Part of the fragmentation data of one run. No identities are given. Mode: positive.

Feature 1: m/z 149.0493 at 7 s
105.028:999 134.018:467 102.963:285 121.059:247

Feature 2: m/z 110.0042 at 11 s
110.005:999 104.998:646 86.989:612 100.021:435 82.007:418 96.985:194 101.029:181 103.031:146 84.076:112 105.999:99

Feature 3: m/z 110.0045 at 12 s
110.004:999 82.009:969 86.987:875 104.999:840 100.021:647 101.018:240 83.015:150 96.980:146 87.960:129 105.984:90

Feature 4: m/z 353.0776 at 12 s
272.063:999 191.042:357 281.066:347 263.052:304 182.036:199 264.076:189 200.043:162 246.991:155 272.112:139 234.960:126 211.075:122 288.047:122 146.014:119 207.979:112 345.164:112 273.067:106 173.978:103 185.030:103

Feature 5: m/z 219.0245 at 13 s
219.024:999 200.043:434 209.048:193 191.036:175 170.030:73 182.030:63 177.008:49 198.007:45 203.035:35 147.076:33 85.023:31 167.076:31 116.983:29 84.077:27 163.024:27 191.985:27 200.140:27 204.001:27

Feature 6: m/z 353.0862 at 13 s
272.063:999 353.088:566 245.049:488 263.059:356 192.053:319 264.075:316 191.035:274 273.079:254 275.057:254 145.047:227 85.023:205 293.070:189 203.045:157 305.071:122 281.069:105 204.047:100 183.046:90 182.031:89

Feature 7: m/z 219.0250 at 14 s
219.025:999 200.044:290 191.039:183 90.050:147 200.102:141 128.045:100 147.114:100 149.021:97 130.084:91 138.052:89 186.972:89 197.971:86 144.030:80 201.116:80 175.008:77 201.084:72 217.091:69 159.055:66

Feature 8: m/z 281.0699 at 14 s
200.042:999 191.037:653 192.053:346 281.069:326 209.047:274 182.029:224 201.047:179 85.025:136 145.046:124 183.050:98 219.011:86 158.993:84 97.024:83 127.034:70 153.043:70 237.027:70 279.034:70 174.963:67

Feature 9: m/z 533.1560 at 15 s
362.096:999 272.064:558 443.121:483 281.069:458 353.091:436 354.112:435 363.101:205 273.081:190 355.116:135 145.049:127 425.107:88 264.072:85 279.040:79 365.097:71 245.045:61 263.065:53 293.071:53 192.054:52

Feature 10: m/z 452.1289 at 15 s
362.096:999 281.070:683 272.066:407 273.081:348 200.041:176 274.083:125 163.055:98 265.060:96 191.034:93 264.075:89 209.045:85 192.057:83 282.070:72 363.095:58 365.097:49 183.050:44 270.967:44 281.032:44

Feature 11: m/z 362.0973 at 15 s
203.051:999 281.069:474 185.040:339 145.046:310 200.042:308 163.064:289 272.066:275 127.036:274 273.077:209 85.023:161 97.024:149 164.062:115 279.040:105 261.027:101 191.036:85 321.044:84 180.079:74 109.024:71

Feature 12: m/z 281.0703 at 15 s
200.043:999 191.035:729 192.052:390 85.021:206 177.006:186 209.049:178 201.042:173 182.033:155 158.992:135 219.014:133 99.037:127 154.038:105 185.031:105 207.016:102 189.005:99 231.013:97 202.034:92 174.967:89

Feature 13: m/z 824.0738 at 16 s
203.051:999 644.010:646 365.105:314 485.055:165 479.043:124 645.018:124 533.154:122 519.084:106 647.141:77 399.048:75 527.163:69 515.076:63 354.108:61 601.070:55 604.138:55 456.045:51 204.050:49 326.118:49

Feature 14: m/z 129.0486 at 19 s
129.048:999 112.082:59 84.043:41 85.024:38 97.004:38 86.094:32 115.995:32 118.989:26

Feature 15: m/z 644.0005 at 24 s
417.324:999 641.011:833 260.193:592 390.147:592 438.039:592 571.522:574 471.189:500 454.932:463 564.974:426 366.859:389 401.941:389 530.010:389 490.014:370 399.923:333 412.104:333 460.924:333 337.085:315 503.083:315

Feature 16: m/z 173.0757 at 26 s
173.077:999 150.012:178 155.006:130 84.956:121 163.016:121 153.105:97 103.035:94 154.959:81 109.098:72 128.072:72 132.067:69 167.020:63 146.954:57 105.927:48

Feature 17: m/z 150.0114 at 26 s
133.083:999 150.015:906 121.990:790 84.952:627 105.028:557 122.009:511 106.033:465 129.135:441 132.005:395

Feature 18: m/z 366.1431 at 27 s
267.093:999 241.063:795 126.992:613 290.899:613 284.959:522 76.037:500 228.997:454 207.087:431 265.908:409 338.089:409

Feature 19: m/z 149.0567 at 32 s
149.058:999 134.391:79 105.037:62 104.801:53

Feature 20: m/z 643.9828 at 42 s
602.021:999 349.855:780 587.255:780 546.030:707 183.069:658 446.920:634 302.093:609 536.926:609 571.421:585 325.198:536 459.495:536 543.000:512 578.026:512 505.901:488 441.880:439 508.792:439 523.712:439 594.853:439

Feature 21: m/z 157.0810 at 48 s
157.082:999 133.976:192 106.990:128 146.933:90 84.955:82 74.924:73 125.001:73 117.928:67 124.952:61 142.984:55 113.054:52

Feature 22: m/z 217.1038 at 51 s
217.104:999 125.085:60 136.930:50 191.056:43

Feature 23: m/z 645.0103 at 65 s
337.100:999 237.075:786 149.053:637 603.072:637 342.119:595 334.094:531 456.451:425 515.930:425 617.832:425 621.992:404 444.842:382 614.738:361 641.505:361 446.678:340 572.745:340

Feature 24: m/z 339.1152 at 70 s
337.104:999 305.080:21

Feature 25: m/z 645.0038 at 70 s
645.013:999 364.452:923 449.088:660 251.057:584 432.846:584 499.836:528 345.865:509 592.965:415 525.773:396 331.961:358 525.910:358 313.209:339 362.321:339 462.958:339 609.958:339 420.756:320 437.155:320 509.965:302

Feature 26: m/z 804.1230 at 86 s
183.097:999 644.021:244 184.102:103 616.749:55 724.024:55 575.355:46 677.478:44 185.105:42 540.444:42 706.972:42 137.018:39 183.139:39 556.867:39 377.029:37 685.932:37 181.082:35 529.969:35 181.819:31

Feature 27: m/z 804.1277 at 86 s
183.098:999 644.014:157 184.108:117 183.062:57 552.376:51 559.925:46 337.094:40 377.937:40 689.337:38 241.079:37 593.048:37 597.910:36 182.143:34 331.946:34 696.685:34 409.050:31 622.035:31 569.897:29

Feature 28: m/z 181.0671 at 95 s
159.966:999 157.974:714 141.957:642 177.983:500 116.934:400 168.951:300 115.976:271 164.086:257 124.048:228 139.964:228

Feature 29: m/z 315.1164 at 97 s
149.056:999 105.030:155 150.060:111 303.970:42 132.102:35 284.925:35 262.051:33 247.091:30 209.987:28 237.893:28 291.901:28 148.998:27 149.113:22

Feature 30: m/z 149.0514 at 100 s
105.034:999 128.020:659 121.027:510 131.999:446

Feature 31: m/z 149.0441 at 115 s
105.027:999 132.002:871 106.887:231 133.006:231 129.998:205

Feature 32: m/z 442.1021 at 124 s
347.046:999 291.088:706 292.090:599 365.048:546 206.086:480 211.070:453 244.043:453 165.051:440 225.112:440 139.042:426 273.069:426 318.099:400 221.107:333 239.215:320 319.074:320 169.047:306 293.088:306 307.128:306

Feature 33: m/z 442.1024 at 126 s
291.080:999 123.041:236 227.028:224 165.052:220 139.037:216 140.042:207 373.049:199 423.143:195 287.043:162 337.103:162 341.062:158 356.116:145 381.175:145 280.968:137 163.013:116 292.063:116 318.058:116 304.029:104

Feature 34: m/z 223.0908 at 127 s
223.093:999 197.079:99 189.095:49 143.995:48 219.017:48 205.083:46 167.069:43 161.051:41 207.051:41 188.970:37 161.011:36 139.953:34 165.085:34 183.927:34 201.986:27

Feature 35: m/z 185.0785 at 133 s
185.077:999 153.052:580 154.059:224 170.055:78 139.036:52 125.057:50 145.927:47 164.119:41 146.999:37 131.964:33 170.970:31 161.941:29 75.038:28 183.070:28 142.950:27 155.054:27 155.971:27 181.946:20

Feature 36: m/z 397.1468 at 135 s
397.147:999 337.102:265 313.115:148 371.075:142 234.086:132 287.098:132 304.139:101 315.982:101 268.070:98 324.138:98 336.980:98 129.107:88 326.112:88 126.053:85 139.038:85 247.075:85 133.046:82 377.135:82

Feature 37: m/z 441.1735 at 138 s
441.172:999 228.127:120 340.915:102 237.111:92 439.058:77 185.163:70 290.079:70 363.071:70 212.120:67 243.123:67 364.735:67 360.046:62 381.111:62 439.128:62 439.152:62 398.177:60 429.222:60 436.717:60

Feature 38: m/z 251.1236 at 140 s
251.123:999 233.081:120 143.002:95 192.039:70 175.058:66 234.149:59 238.067:59 104.997:52 109.096:52 221.082:50 208.946:48

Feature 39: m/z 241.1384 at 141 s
211.140:999 113.056:643 166.043:424 148.989:369 116.046:328 163.086:287 129.097:274 177.012:274 203.119:246 223.074:246 224.137:219

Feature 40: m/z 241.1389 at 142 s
241.141:999 110.960:124 220.962:115 161.012:103 185.984:78 200.068:78 163.010:75 194.050:72 236.993:69 76.966:63 97.061:60 195.120:57 198.177:57 215.992:57 149.062:54

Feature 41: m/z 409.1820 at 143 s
409.185:999 407.186:247 187.141:61 321.075:61 278.164:59 393.090:55 218.067:52 400.250:48 403.188:48 124.037:46 181.047:46 235.092:46 141.051:44 206.097:44 279.054:44 306.863:44 118.938:39 202.050:39

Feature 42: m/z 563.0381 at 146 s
293.014:999 337.105:161 294.014:154 295.104:89 296.011:72 311.021:72 295.148:71 557.248:63 211.896:56 307.112:56 257.133:54 462.882:54 251.130:52 473.070:52 300.197:51 253.137:49 556.709:47 429.205:45

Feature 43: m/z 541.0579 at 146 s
271.031:999 283.146:141 479.248:115 273.028:94 272.034:91 156.005:87 282.143:61 447.173:58 337.097:57 157.019:56 402.126:51 507.287:47 538.246:46 220.029:43 234.095:43 277.081:41 278.109:41 487.551:40

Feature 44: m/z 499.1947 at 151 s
499.196:999 151.038:123 496.243:82 497.245:69 496.301:49 269.168:39 337.105:39 150.058:38 181.044:37 244.126:37 443.260:37 371.108:36 337.158:35 422.916:33 387.157:32 212.082:31 350.187:31 461.288:31

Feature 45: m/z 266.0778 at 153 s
249.116:999 187.074:752 219.098:440 207.109:367 207.092:358 146.068:293 178.982:266 99.039:248 191.067:229 220.097:229 221.065:229 85.025:220 109.052:220 109.098:220 116.066:220 141.055:211 208.097:211 145.094:202

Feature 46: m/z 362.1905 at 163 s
362.190:999 163.068:69 226.112:60 297.075:58 339.122:54 221.071:52 300.136:52 137.056:48 205.131:48 315.055:48 248.012:43 120.077:40 204.074:38 106.030:37 207.061:37 238.915:37 181.049:35 357.246:35

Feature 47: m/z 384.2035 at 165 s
384.204:999 381.696:129 382.200:87 89.058:74 267.156:66 369.087:64 166.058:61 221.105:61 325.985:61 232.139:59 270.104:59 381.732:59 289.073:57 381.133:57 144.068:55 251.059:55 355.134:55 346.156:53

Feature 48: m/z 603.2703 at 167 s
415.164:999 416.166:214 245.068:116 263.083:73 227.056:62 601.280:27 337.101:26 365.127:24 417.174:24 209.041:21

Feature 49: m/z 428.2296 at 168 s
428.231:999 425.722:127 417.734:55 210.116:54 232.072:49 225.146:46 398.982:41 426.146:41 195.142:40 214.066:40 243.114:40 312.053:40 261.047:39 161.050:38 175.090:36 335.111:36 423.963:35 328.661:34

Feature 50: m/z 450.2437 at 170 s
450.242:999 89.055:79 439.247:38 448.234:36 352.078:35 219.109:34 133.081:32 243.109:31 188.100:30 312.151:30 447.262:29 221.141:28 121.093:26 223.057:25 447.730:25 166.089:24 310.097:24 341.206:24

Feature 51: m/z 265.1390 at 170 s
265.140:999 181.025:89 105.028:78 172.067:56 236.945:54 178.098:53 235.052:47 171.115:44 177.159:44 123.998:42 121.059:40 209.113:35 249.114:33 263.131:33 227.064:31

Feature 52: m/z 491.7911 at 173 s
144.071:999 89.054:828 133.081:609 221.137:476 489.182:428 166.086:380 251.122:361 279.172:352 447.292:352 252.105:342 447.832:333 146.094:323 380.862:323 489.546:314 263.126:304 345.178:304 419.028:304 223.048:295

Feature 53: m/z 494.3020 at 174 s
89.054:999 177.110:770 133.083:450 155.097:438 199.124:368 102.063:366 283.149:229 233.077:209 492.278:183 111.071:180 168.103:180 124.074:162 254.138:160 267.050:155 80.051:142 285.064:126 285.019:118 491.759:118

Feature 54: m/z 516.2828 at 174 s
516.281:999 233.076:106 513.271:102 89.055:81 133.088:81 254.139:55 514.308:52 193.155:50 513.764:46 188.107:44 178.999:39 144.068:37 307.116:33 137.062:31 335.039:29 462.210:29 505.296:29 210.119:28

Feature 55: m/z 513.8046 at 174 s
233.077:999 283.030:314 300.994:211 166.092:175 234.077:175 239.002:164 133.085:158 512.248:155 276.154:122 188.107:119 393.049:117 415.140:117 295.704:114 438.656:114 209.158:108 254.139:105 265.060:100 302.984:100

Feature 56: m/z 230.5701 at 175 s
105.029:999 197.010:460 215.022:336 178.999:325 163.026:222 149.056:221 150.059:203 207.052:197 160.987:179 145.014:122 106.032:95 225.061:91 181.035:42 100.988:34 165.993:34 186.047:25 212.099:25 223.025:21

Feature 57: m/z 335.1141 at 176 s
230.068:999 231.073:57 267.050:40 105.029:38 178.999:37 207.052:22 197.011:21 249.042:21 285.059:20

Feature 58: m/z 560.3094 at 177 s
560.312:999 233.079:167 558.331:146 347.018:98 177.107:72 365.027:70 133.077:69 351.168:64 557.830:64 347.149:56 254.139:52 348.021:50 557.284:49 144.076:48 375.151:45 232.125:44 221.120:42 557.800:41

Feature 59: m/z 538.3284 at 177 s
230.068:999 133.083:462 89.055:296 477.252:159 149.056:155 177.106:126 309.173:99 90.058:94 307.151:94 535.292:92 199.120:90 331.042:88 233.080:85 161.993:83 365.022:83 202.164:76 243.152:76 485.481:76

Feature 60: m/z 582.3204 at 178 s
582.322:999 579.844:115 579.817:102 571.321:89 177.109:77 579.298:64 89.053:57 210.115:51 221.138:50 579.334:50 165.080:47 265.176:44 309.143:44 430.260:40 521.259:40 167.089:39 571.830:39 269.090:38

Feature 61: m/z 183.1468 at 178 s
156.135:999 183.149:594 159.964:100 169.954:75 141.954:68 131.971:44 161.094:42 165.090:38 111.007:32 85.003:27 160.076:27

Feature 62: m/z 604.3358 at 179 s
604.335:999 177.109:297 601.869:153 337.096:144 601.817:144 552.526:118 166.089:114 89.055:110 601.328:105 188.098:92 394.817:88 405.135:88 602.318:86 134.082:80 449.127:80 593.838:80 601.931:80 602.586:77

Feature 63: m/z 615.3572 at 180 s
277.102:999 299.134:955 107.045:943 89.055:866 337.102:843 166.088:833 613.358:677 304.086:511 211.131:500 309.158:477 508.611:455 412.254:411 589.078:400 613.320:400 86.090:389 109.029:377 117.070:377 195.118:377

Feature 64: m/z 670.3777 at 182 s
670.373:999 667.902:341 188.101:271 659.890:229 177.105:144 668.402:121 333.209:119 591.318:119 193.121:116 454.769:104 560.847:102 313.193:99 390.241:96 488.218:96 277.070:93 107.082:90 359.147:90 453.958:90

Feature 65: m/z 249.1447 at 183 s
249.146:999 178.999:124 233.121:72 129.047:66 241.081:64 163.034:37 246.957:37

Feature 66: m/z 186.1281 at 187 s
163.114:999 145.103:219 186.128:146 167.107:126 180.980:87 127.086:81 103.053:76 172.089:76 92.944:70 155.043:62 181.950:62 105.927:48

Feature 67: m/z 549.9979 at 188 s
337.103:999 338.113:249 133.085:137 89.055:126 441.231:79 548.047:64 483.261:54 547.290:54 339.116:51 364.076:50 401.269:50 189.086:47 397.024:47 139.099:45 303.168:45 311.005:45 521.275:45 333.134:44

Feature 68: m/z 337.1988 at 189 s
337.195:999 335.180:209 335.223:90 143.095:78 318.234:74 279.129:62 314.088:58 319.931:57 237.070:51 155.002:48 266.086:46 243.090:44 277.100:44 329.261:44

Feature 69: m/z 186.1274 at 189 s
163.112:999 186.129:205 127.091:194 89.038:108 164.117:106 154.044:94 145.107:91 141.054:80 80.994:71 181.123:68 149.096:66 177.056:66 141.124:63 77.000:57 84.086:57 135.065:57 143.958:57 169.954:57

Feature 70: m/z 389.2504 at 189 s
389.251:999 256.088:101 271.017:99 301.089:75 191.071:73 211.809:73 99.039:68 245.951:68 269.084:65 371.133:65 352.955:62 131.982:60 234.142:60 372.736:60 180.004:57 209.996:57 276.107:57 159.077:55

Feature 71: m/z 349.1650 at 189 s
349.160:999 347.190:97 342.212:80 347.154:69 122.073:58 308.134:52 289.194:50 324.026:50 283.121:48 87.036:47 314.102:45 225.010:44 258.082:44 283.026:44 347.122:44 278.104:42 322.155:42 267.052:39

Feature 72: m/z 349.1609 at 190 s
349.161:999 167.102:79 141.089:76 224.091:76 333.204:76 201.073:74 128.075:72 163.069:67 171.077:56 185.089:56 329.169:53 208.100:51 306.056:51 347.172:51 304.061:44 347.140:44 181.045:42 322.095:42

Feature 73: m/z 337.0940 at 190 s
335.184:999 256.020:259 320.114:252 319.167:236 207.100:214 270.086:198 279.119:198 83.044:191 192.040:191 244.115:191 303.197:183 295.046:175 195.058:168 237.107:168 155.063:160 164.075:153 203.059:153 239.022:153

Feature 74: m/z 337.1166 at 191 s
317.147:999 335.152:999 316.149:888 335.184:866 201.124:710 289.992:710 312.954:710 335.082:710 263.084:688 319.190:688 250.025:666 289.133:666 333.998:644 301.217:622 111.076:555 223.017:533 321.175:511 179.019:488

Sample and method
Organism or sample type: Homo sapiens
Mass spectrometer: maXis
Clinical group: healthy
Material: feces
Project: DrugMetabolism
Tags: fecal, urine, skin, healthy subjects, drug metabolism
